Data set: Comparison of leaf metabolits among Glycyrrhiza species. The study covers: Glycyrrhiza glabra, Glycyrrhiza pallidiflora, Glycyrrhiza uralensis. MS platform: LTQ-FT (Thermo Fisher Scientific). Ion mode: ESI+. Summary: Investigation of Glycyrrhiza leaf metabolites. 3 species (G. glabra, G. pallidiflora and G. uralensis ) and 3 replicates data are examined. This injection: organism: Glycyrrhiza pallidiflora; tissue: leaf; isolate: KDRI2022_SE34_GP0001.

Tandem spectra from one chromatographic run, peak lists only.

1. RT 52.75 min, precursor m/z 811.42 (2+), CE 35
666.17/136
680.21/458
681.00/117
722.75/119
736.73/999
737.50/208
788.27/166
789.03/53
793.21/58
794.04/65
801.84/57
1065.47/66
1066.52/62
1164.57/136
1165.59/139
1166.59/46
1221.54/44
1222.58/74

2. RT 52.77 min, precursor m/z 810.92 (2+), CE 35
666.04/144
679.86/320
680.48/204
722.61/133
727.76/48
736.58/999
737.46/63
788.10/176
793.19/72
794.06/31
801.62/38
994.41/41
1065.50/83
1066.51/41
1164.52/167
1165.57/85
1221.58/67
1222.59/44

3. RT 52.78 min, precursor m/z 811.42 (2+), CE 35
666.52/136
680.23/473
680.97/143
722.78/129
723.39/48
728.11/73
736.80/999
737.64/290
788.33/167
789.13/73
793.30/52
794.07/101
801.97/62
1065.43/48
1066.51/67
1164.47/80
1165.59/190
1222.59/86

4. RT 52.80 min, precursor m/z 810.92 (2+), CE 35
665.90/137
666.51/106
679.85/537
680.47/368
722.39/133
723.04/123
728.01/75
736.35/999
737.00/710
787.89/178
788.51/133
793.46/76
994.49/81
1065.46/122
1066.55/63
1164.56/289
1165.54/154
1221.58/128

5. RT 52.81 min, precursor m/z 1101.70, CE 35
339.26/58
485.30/176
486.28/85
504.28/54
536.22/36
598.37/32
607.31/98
632.40/30
647.35/270
665.29/999
745.20/34
834.42/31
891.41/65
892.28/49
970.51/40
988.53/36
1043.36/195
1083.67/308

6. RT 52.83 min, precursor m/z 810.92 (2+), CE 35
308.15/21
666.08/135
679.87/313
680.53/215
722.43/87
723.05/49
727.73/44
736.66/999
788.11/162
793.32/77
801.66/23
994.43/32
1065.52/74
1066.57/31
1164.50/173
1165.55/85
1221.57/61
1222.58/46

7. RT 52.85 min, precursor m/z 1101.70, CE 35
339.25/59
485.29/180
486.31/70
504.21/38
514.28/35
598.31/29
607.34/105
632.45/36
647.34/280
665.30/999
745.36/32
891.42/65
892.47/74
970.63/49
988.36/33
1043.48/165
1073.53/26
1083.59/286

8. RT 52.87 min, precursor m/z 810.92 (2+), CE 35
666.11/136
680.08/519
681.06/49
722.42/74
723.10/78
727.72/46
736.59/999
737.47/67
787.89/103
788.52/83
793.59/76
994.53/37
1065.47/78
1066.49/38
1164.49/168
1165.54/86
1221.55/65
1222.55/46

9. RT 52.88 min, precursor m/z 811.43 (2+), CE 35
665.89/60
666.57/89
679.83/207
680.50/369
722.39/58
723.10/100
727.84/50
736.68/999
737.54/182
788.20/174
793.28/72
794.10/57
1065.51/58
1066.51/49
1164.55/145
1165.57/118
1221.60/58
1222.63/55

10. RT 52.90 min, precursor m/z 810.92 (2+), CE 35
666.11/153
680.05/542
681.05/42
722.43/84
723.05/80
728.11/33
736.60/999
737.47/68
788.12/178
793.14/88
794.05/33
994.42/35
1065.48/76
1066.57/43
1164.55/172
1165.55/78
1221.58/73
1222.55/42

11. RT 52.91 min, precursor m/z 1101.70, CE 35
339.25/59
372.27/29
485.34/166
486.30/60
504.30/53
514.30/34
598.44/31
607.36/106
632.38/32
647.34/337
665.29/999
745.42/33
891.35/53
892.35/73
970.52/44
988.48/34
1043.48/197
1083.61/305

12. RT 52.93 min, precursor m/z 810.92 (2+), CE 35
666.17/192
679.81/332
680.52/235
722.65/152
727.68/52
736.56/999
737.46/61
787.87/102
788.58/85
793.55/69
801.72/37
994.47/43
1065.45/71
1066.50/33
1164.52/166
1165.55/93
1221.60/65
1222.63/38

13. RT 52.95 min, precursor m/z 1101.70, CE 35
339.13/59
391.23/28
485.30/186
486.32/98
504.34/46
514.19/33
607.25/122
632.39/47
647.39/320
664.81/97
665.42/999
745.45/43
891.37/64
892.42/68
970.48/60
988.58/47
1043.46/199
1083.69/325

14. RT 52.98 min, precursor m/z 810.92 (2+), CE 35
666.07/227
679.81/476
680.47/437
722.40/156
723.01/134
728.05/62
736.37/999
736.99/721
788.13/302
792.85/57
793.64/120
801.66/61
994.44/79
1065.52/125
1164.54/280
1165.56/155
1221.54/128
1222.58/71

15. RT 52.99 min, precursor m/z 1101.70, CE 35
339.16/57
485.30/177
486.28/77
504.38/41
514.26/32
598.37/26
607.24/100
632.21/25
647.27/268
665.39/999
834.55/25
891.40/62
892.40/54
970.54/50
988.46/42
1043.40/188
1073.54/32
1083.59/295

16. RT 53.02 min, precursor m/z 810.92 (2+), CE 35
665.86/130
666.51/85
679.88/451
680.48/364
722.70/191
727.74/57
736.38/999
737.01/719
788.15/290
793.41/64
801.74/64
994.52/60
1065.53/115
1066.55/63
1164.55/271
1165.54/148
1221.60/122
1222.62/63

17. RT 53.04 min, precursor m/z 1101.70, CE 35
339.20/72
391.31/27
485.32/192
486.22/95
504.40/52
514.38/26
607.28/79
632.38/33
647.27/277
665.28/999
833.63/23
891.41/84
892.42/77
970.41/64
988.37/36
1043.38/203
1073.52/23
1083.68/340

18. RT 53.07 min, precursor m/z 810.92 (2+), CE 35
666.06/132
679.80/297
680.48/249
722.64/151
727.70/48
736.60/999
737.47/79
787.83/86
788.58/121
793.18/96
801.66/39
994.46/35
1065.47/79
1066.47/41
1164.51/158
1165.52/93
1221.59/65
1222.62/39

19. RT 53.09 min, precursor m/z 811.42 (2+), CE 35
666.14/125
680.16/499
681.03/83
722.69/156
727.79/47
736.68/999
737.53/184
788.19/176
789.02/37
793.29/77
794.05/57
801.75/55
1065.50/66
1066.51/44
1164.54/150
1165.57/121
1221.61/62
1222.61/58

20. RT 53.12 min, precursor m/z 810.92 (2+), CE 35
666.08/144
679.87/321
680.51/252
722.41/96
723.07/59
727.78/49
736.57/999
737.48/66
787.92/123
788.66/80
793.62/77
801.65/34
994.49/41
1065.49/77
1164.52/171
1165.55/88
1221.56/77
1222.62/45

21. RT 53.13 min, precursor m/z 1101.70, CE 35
339.11/61
372.30/28
391.29/34
485.30/160
486.25/87
504.26/39
514.27/23
607.36/101
632.27/37
647.38/283
665.26/999
745.32/41
891.43/70
892.44/69
970.50/37
988.43/43
1043.46/184
1083.56/269

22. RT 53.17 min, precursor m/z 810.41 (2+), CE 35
666.06/141
679.85/334
680.49/209
722.64/157
727.71/44
736.56/999
737.49/76
787.90/110
788.52/99
793.20/78
794.09/35
994.43/41
1065.52/71
1066.55/49
1164.52/178
1165.56/92
1221.58/79
1222.59/43

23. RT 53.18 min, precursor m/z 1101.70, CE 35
339.21/63
485.28/177
486.22/84
504.32/35
514.17/27
598.28/25
607.34/95
632.31/34
647.40/303
665.38/999
834.46/36
859.57/26
891.47/81
892.46/67
970.50/42
988.52/46
1043.40/176
1083.61/272

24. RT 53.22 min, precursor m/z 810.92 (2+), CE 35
665.86/87
666.52/72
679.85/290
680.50/201
722.63/133
727.75/51
736.62/999
788.11/181
793.23/68
794.01/30
801.67/27
994.42/31
1065.48/71
1066.49/34
1164.54/162
1165.56/87
1221.54/72
1222.59/44

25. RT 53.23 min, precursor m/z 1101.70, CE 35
339.29/57
391.31/34
485.31/170
486.37/62
504.38/52
598.41/34
607.30/75
632.44/32
647.36/301
665.29/999
745.37/32
834.37/32
891.39/74
892.36/61
970.66/48
988.44/45
1043.39/156
1083.56/270

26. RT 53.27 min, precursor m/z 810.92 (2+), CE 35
308.23/32
666.14/141
679.78/301
680.47/241
722.38/82
723.03/67
727.71/55
736.57/999
737.46/64
788.13/202
793.23/83
994.47/41
1065.48/71
1066.47/41
1164.54/179
1165.56/96
1221.53/71
1222.55/44

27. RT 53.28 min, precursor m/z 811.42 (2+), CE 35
666.18/130
679.83/212
680.51/357
722.73/136
727.79/34
736.66/999
737.52/171
788.21/181
788.92/48
793.78/98
801.82/54
1065.45/61
1066.46/43
1164.51/142
1165.56/137
1166.59/36
1221.61/58
1222.60/51

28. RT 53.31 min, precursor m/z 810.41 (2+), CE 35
666.07/155
680.04/528
680.93/57
722.62/133
727.46/29
728.12/50
736.58/999
737.46/90
787.87/72
788.57/108
793.22/86
994.39/42
1065.49/66
1066.55/40
1164.51/170
1165.54/86
1221.56/77
1222.61/49

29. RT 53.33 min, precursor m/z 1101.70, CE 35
339.21/48
391.22/34
485.32/143
486.31/65
504.23/42
598.40/24
606.79/26
607.44/67
632.33/23
647.28/274
665.27/999
745.41/38
891.44/53
892.37/61
970.56/51
1043.41/170
1073.44/23
1083.57/230

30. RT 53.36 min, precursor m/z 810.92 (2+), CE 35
666.05/136
679.84/310
680.48/193
722.39/76
723.07/65
728.09/36
736.59/999
737.46/81
788.08/175
792.85/35
793.58/70
994.44/42
1065.48/68
1066.51/46
1164.54/165
1165.56/90
1221.57/70
1222.55/44

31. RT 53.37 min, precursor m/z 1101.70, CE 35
339.20/50
372.25/28
391.24/49
485.31/147
486.29/81
504.40/43
514.18/36
607.38/114
632.40/31
647.26/282
665.37/999
745.31/30
891.46/47
892.39/39
970.47/40
988.48/37
1043.44/229
1083.60/296

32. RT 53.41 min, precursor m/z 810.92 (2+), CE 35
308.21/41
666.07/214
680.06/794
681.02/77
722.62/208
728.01/65
736.38/999
737.00/649
788.09/282
793.20/147
801.63/66
994.42/66
1065.48/112
1066.47/46
1164.53/267
1165.60/146
1221.56/111
1222.58/72

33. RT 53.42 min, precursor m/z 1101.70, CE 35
339.23/62
391.25/32
485.30/146
486.25/71
504.35/62
598.25/30
607.38/93
632.34/35
647.37/323
665.30/999
745.44/32
859.42/37
891.51/87
892.58/54
970.48/36
988.58/51
1043.41/211
1083.57/287

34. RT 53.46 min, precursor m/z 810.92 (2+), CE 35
665.80/85
666.53/62
680.09/589
681.02/65
722.56/143
727.66/34
736.58/999
737.45/119
788.17/224
792.79/44
793.63/86
994.43/39
1065.47/86
1066.58/57
1164.48/193
1165.52/100
1221.54/79
1222.55/49

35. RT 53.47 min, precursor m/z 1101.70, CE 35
339.30/40
485.30/136
486.29/84
504.22/46
514.22/36
536.13/24
598.34/30
607.31/100
632.34/37
647.28/239
665.31/999
745.42/25
891.44/44
892.43/50
970.56/44
1043.38/169
1073.55/28
1083.58/306

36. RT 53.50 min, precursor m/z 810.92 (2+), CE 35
666.20/162
679.80/307
680.45/264
722.36/81
723.05/72
727.72/45
736.57/999
737.45/71
787.86/82
788.56/95
793.19/91
801.77/39
994.39/45
1065.52/88
1164.53/166
1165.56/92
1221.59/80
1222.61/46

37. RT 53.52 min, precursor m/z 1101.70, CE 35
339.20/62
485.34/171
486.32/65
504.23/44
598.32/33
607.33/118
619.35/26
632.35/45
647.30/278
665.27/999
745.34/27
859.37/34
891.38/73
892.35/53
970.48/45
988.57/34
1043.49/229
1083.58/331

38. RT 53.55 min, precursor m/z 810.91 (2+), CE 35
666.08/149
680.08/485
680.95/51
722.46/92
723.08/57
727.68/48
736.59/999
737.45/80
788.11/165
793.17/68
801.67/32
994.44/47
1065.46/83
1066.46/38
1164.52/165
1165.56/93
1221.57/77
1222.55/45

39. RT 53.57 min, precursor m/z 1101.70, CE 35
339.30/44
391.28/32
485.32/182
486.33/84
504.22/49
514.36/30
598.34/33
607.36/90
632.44/39
647.37/278
665.36/999
834.34/34
891.48/70
892.55/68
970.37/50
988.39/37
1043.51/183
1083.57/274

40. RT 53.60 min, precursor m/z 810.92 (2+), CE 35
666.10/129
680.05/486
680.97/40
722.41/74
723.03/71
727.72/38
736.57/999
737.45/69
788.07/180
793.21/64
794.06/33
994.47/41
1065.46/73
1066.51/32
1164.54/176
1165.57/89
1221.55/72
1222.62/33

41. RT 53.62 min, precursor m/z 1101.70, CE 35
339.24/52
485.29/170
486.31/76
504.32/38
514.28/26
536.33/22
607.23/87
632.43/36
647.31/250
665.33/999
745.39/27
834.44/23
891.48/49
892.35/48
970.57/39
988.71/39
1043.42/162
1083.60/244

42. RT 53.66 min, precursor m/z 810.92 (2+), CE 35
665.86/79
666.51/65
679.85/350
680.52/226
722.65/145
727.69/53
736.59/999
737.46/61
788.13/175
792.83/33
793.60/76
994.44/44
1065.48/82
1066.55/38
1164.48/182
1165.56/94
1221.55/78
1222.53/47

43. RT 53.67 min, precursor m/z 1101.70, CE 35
339.24/60
372.31/29
485.27/164
486.22/68
536.18/28
598.41/33
607.36/96
632.36/40
647.27/267
665.36/999
745.40/41
833.86/36
891.37/65
892.47/77
970.57/51
988.30/36
1043.50/179
1083.58/312

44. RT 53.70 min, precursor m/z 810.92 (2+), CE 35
665.85/149
666.48/105
679.81/467
680.48/470
722.41/141
723.08/109
727.81/78
736.34/999
737.00/700
787.90/178
788.51/160
793.54/120
994.45/66
1065.54/113
1164.55/326
1165.59/158
1221.57/125
1222.59/77

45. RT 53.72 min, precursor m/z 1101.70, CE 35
339.24/61
391.22/30
485.34/154
486.28/66
504.34/42
514.17/28
598.34/39
607.29/109
632.30/30
647.37/270
665.28/999
745.46/29
891.40/67
892.35/56
970.49/48
988.63/37
1043.45/156
1083.58/314

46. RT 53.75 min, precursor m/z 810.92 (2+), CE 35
666.10/225
680.05/756
680.92/105
722.40/135
723.01/101
727.82/72
736.39/999
737.00/685
788.12/303
793.29/129
994.42/64
1065.50/105
1066.50/62
1164.55/280
1165.57/136
1166.65/52
1221.61/122
1222.68/66

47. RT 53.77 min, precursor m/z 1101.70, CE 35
339.23/55
391.33/43
485.32/158
486.25/92
504.35/30
536.33/26
607.37/108
632.34/29
647.25/275
665.29/999
745.37/24
891.38/80
892.41/57
970.57/53
988.60/37
1043.47/186
1073.45/33
1083.62/254

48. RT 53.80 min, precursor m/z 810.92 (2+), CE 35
666.08/215
679.80/495
680.46/420
722.62/193
728.06/59
736.38/999
737.01/656
788.15/284
793.21/138
793.97/69
801.70/45
994.43/64
1065.49/130
1066.50/61
1164.53/284
1165.55/123
1221.58/111
1222.62/66

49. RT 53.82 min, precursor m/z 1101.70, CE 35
339.18/67
372.33/30
391.27/31
485.28/144
486.25/98
504.38/41
598.50/22
607.28/78
632.50/31
647.43/270
665.27/999
834.48/26
891.56/65
892.42/44
970.54/36
988.51/29
1043.46/173
1083.66/253

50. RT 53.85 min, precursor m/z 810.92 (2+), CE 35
665.82/91
666.63/71
679.84/315
680.48/194
722.63/124
728.04/51
736.57/999
737.46/63
787.86/98
788.61/92
793.23/65
801.64/39
994.42/37
1065.45/71
1164.51/164
1165.55/87
1221.56/71
1222.59/47

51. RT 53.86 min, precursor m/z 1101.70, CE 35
339.20/67
391.26/25
485.29/161
486.30/78
504.25/39
514.32/37
536.16/31
598.28/34
607.36/98
647.40/328
665.28/999
745.21/35
891.39/63
892.45/67
970.56/50
988.51/44
1043.40/205
1083.58/282

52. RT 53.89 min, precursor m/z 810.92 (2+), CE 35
665.85/100
666.55/72
680.04/530
722.61/141
727.64/62
736.57/999
737.45/70
787.82/125
788.49/136
793.17/94
801.67/39
994.44/40
1065.44/81
1066.49/45
1164.52/170
1165.58/94
1221.60/79
1222.60/46

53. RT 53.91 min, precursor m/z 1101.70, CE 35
339.12/62
372.19/24
391.28/33
485.25/152
486.28/64
504.26/53
598.43/27
607.31/79
632.29/26
647.29/261
665.34/999
745.43/30
891.33/43
892.45/67
970.52/33
988.38/40
1043.45/162
1083.60/290

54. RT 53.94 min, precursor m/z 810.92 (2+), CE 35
308.22/24
666.10/143
679.86/294
680.48/189
722.69/125
728.07/41
736.63/999
788.13/161
793.19/75
794.07/26
801.65/30
994.44/38
1065.51/73
1066.52/33
1164.55/158
1165.55/92
1221.63/64
1222.60/36

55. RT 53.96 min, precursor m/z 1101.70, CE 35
339.21/52
372.26/33
485.36/180
486.26/74
504.28/33
514.27/33
598.45/33
607.37/120
647.36/302
665.35/999
745.31/35
891.43/70
892.47/53
970.52/43
988.30/35
1043.46/172
1073.64/43
1083.56/280

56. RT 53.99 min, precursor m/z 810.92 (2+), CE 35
666.03/137
680.07/532
681.00/53
722.63/157
727.90/56
736.61/999
737.49/84
787.90/123
788.61/97
793.24/86
801.69/36
994.46/49
1065.49/80
1066.55/40
1164.52/160
1165.57/89
1221.51/67
1222.61/47

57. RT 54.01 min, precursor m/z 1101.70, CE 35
339.20/55
391.12/34
485.29/183
486.28/88
504.30/51
514.38/29
607.26/90
632.36/26
647.27/267
665.27/999
859.36/46
891.36/75
892.34/70
970.47/53
988.52/37
1043.52/159
1073.54/31
1083.64/277

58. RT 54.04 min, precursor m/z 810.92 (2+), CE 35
308.23/35
666.11/134
680.06/499
680.99/43
722.66/132
728.38/40
736.60/999
737.46/84
788.11/200
793.30/74
801.68/33
994.48/43
1065.52/80
1066.48/36
1164.56/169
1165.58/104
1221.54/74
1222.57/50

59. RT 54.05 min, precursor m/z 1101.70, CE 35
339.22/52
372.23/27
391.28/29
485.34/177
486.27/81
504.35/36
514.23/29
598.27/29
607.25/108
632.29/30
647.35/293
665.27/999
891.33/51
892.37/60
970.48/41
988.53/42
1043.41/175
1083.67/258

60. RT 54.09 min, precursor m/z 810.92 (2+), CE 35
666.10/135
679.87/364
680.50/225
722.63/128
727.70/53
736.60/999
737.48/83
787.86/79
788.59/111
793.60/80
801.77/35
994.51/46
1065.47/64
1066.53/34
1164.52/162
1165.55/87
1221.49/70
1222.57/48

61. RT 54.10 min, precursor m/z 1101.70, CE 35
339.22/64
372.21/29
391.26/33
485.29/170
486.36/99
504.31/47
514.25/40
607.37/110
632.31/40
647.28/288
665.29/999
745.37/34
891.35/47
892.38/73
970.49/53
988.49/37
1043.38/183
1083.56/274

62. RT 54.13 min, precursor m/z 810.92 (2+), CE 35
665.85/132
666.59/117
679.85/556
680.49/350
722.43/160
723.07/82
728.15/62
736.34/999
737.01/749
787.90/156
788.52/142
793.16/115
1065.50/120
1066.50/69
1164.55/250
1165.55/148
1221.54/116
1222.57/78

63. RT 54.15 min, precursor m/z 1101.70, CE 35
339.28/49
391.31/33
485.37/174
486.37/67
504.37/44
536.23/29
598.35/30
607.33/91
632.24/42
647.32/311
665.37/999
859.44/27
891.38/53
892.41/59
970.44/46
988.44/32
1043.53/157
1083.59/287

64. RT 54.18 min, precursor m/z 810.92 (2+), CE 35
308.26/45
666.08/223
679.91/506
680.51/320
722.59/214
727.73/78
736.36/999
737.01/659
788.10/262
793.58/122
801.71/50
994.47/78
1065.50/119
1066.58/51
1164.53/251
1165.55/143
1221.57/128
1222.64/72

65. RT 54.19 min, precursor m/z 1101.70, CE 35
339.29/62
372.21/25
391.32/24
485.27/148
486.26/60
504.26/24
514.29/29
607.25/84
632.38/30
647.33/247
665.35/999
834.40/33
891.48/66
892.27/38
970.53/51
988.48/35
1043.50/209
1083.55/267

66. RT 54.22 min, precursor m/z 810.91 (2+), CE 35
666.11/152
679.87/343
680.52/233
722.61/135
727.71/52
736.60/999
737.52/44
788.12/186
792.81/34
793.57/79
801.56/31
994.49/38
1065.49/77
1066.56/34
1164.55/176
1165.57/91
1221.55/79
1222.61/38

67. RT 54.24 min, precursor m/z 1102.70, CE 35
372.32/68
391.56/55
485.39/293
486.27/142
504.27/67
607.30/91
608.27/97
647.33/176
648.42/318
665.29/751
666.37/999
891.43/51
892.42/73
893.38/104
971.65/74
1043.46/52
1044.45/270
1084.68/426

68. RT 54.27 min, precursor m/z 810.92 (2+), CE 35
665.86/92
666.49/72
680.05/555
680.90/47
722.39/88
723.00/79
727.64/64
736.60/999
737.55/56
788.13/213
793.53/78
801.62/41
994.47/41
1065.48/86
1164.49/183
1165.56/103
1221.55/74
1222.61/44

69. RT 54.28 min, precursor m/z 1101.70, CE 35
339.21/62
485.26/177
486.29/75
504.29/40
514.26/32
598.32/29
607.29/98
632.24/33
637.43/28
647.29/303
665.25/999
745.34/43
891.47/46
892.48/86
970.49/42
988.44/33
1043.43/199
1083.56/279

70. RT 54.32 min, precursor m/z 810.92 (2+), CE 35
666.11/208
680.04/847
680.95/66
722.64/224
727.70/80
736.38/999
737.00/721
787.84/128
788.57/160
793.16/103
793.88/61
801.67/52
994.49/55
1065.48/117
1164.54/268
1165.58/164
1221.54/110
1222.62/73

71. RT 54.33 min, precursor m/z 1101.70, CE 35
339.15/63
372.26/25
485.27/178
486.25/82
504.28/40
598.31/22
607.29/106
632.33/41
647.26/287
665.34/999
745.32/43
891.40/64
892.32/66
970.50/55
988.46/25
1043.41/159
1073.58/29
1083.58/294

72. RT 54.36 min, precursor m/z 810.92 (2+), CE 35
665.88/101
666.62/55
679.81/323
680.46/260
722.65/159
728.06/62
736.58/999
737.41/125
788.09/177
793.58/77
801.65/35
994.40/44
1065.46/71
1066.55/28
1164.51/189
1165.53/90
1221.53/75
1222.53/55

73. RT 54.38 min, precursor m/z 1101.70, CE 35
339.15/55
357.33/31
391.30/33
485.28/168
486.33/87
504.25/47
514.35/30
607.26/103
632.32/30
647.26/275
665.29/999
745.31/36
891.39/74
892.30/68
970.57/31
988.52/37
1043.52/174
1083.56/298

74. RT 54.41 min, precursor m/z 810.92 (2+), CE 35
666.16/236
680.07/919
681.01/62
722.64/207
727.72/81
736.36/999
736.99/756
787.91/171
788.53/162
793.61/127
801.74/57
994.50/59
1065.54/132
1066.51/61
1164.53/280
1165.53/156
1221.54/108
1222.59/68
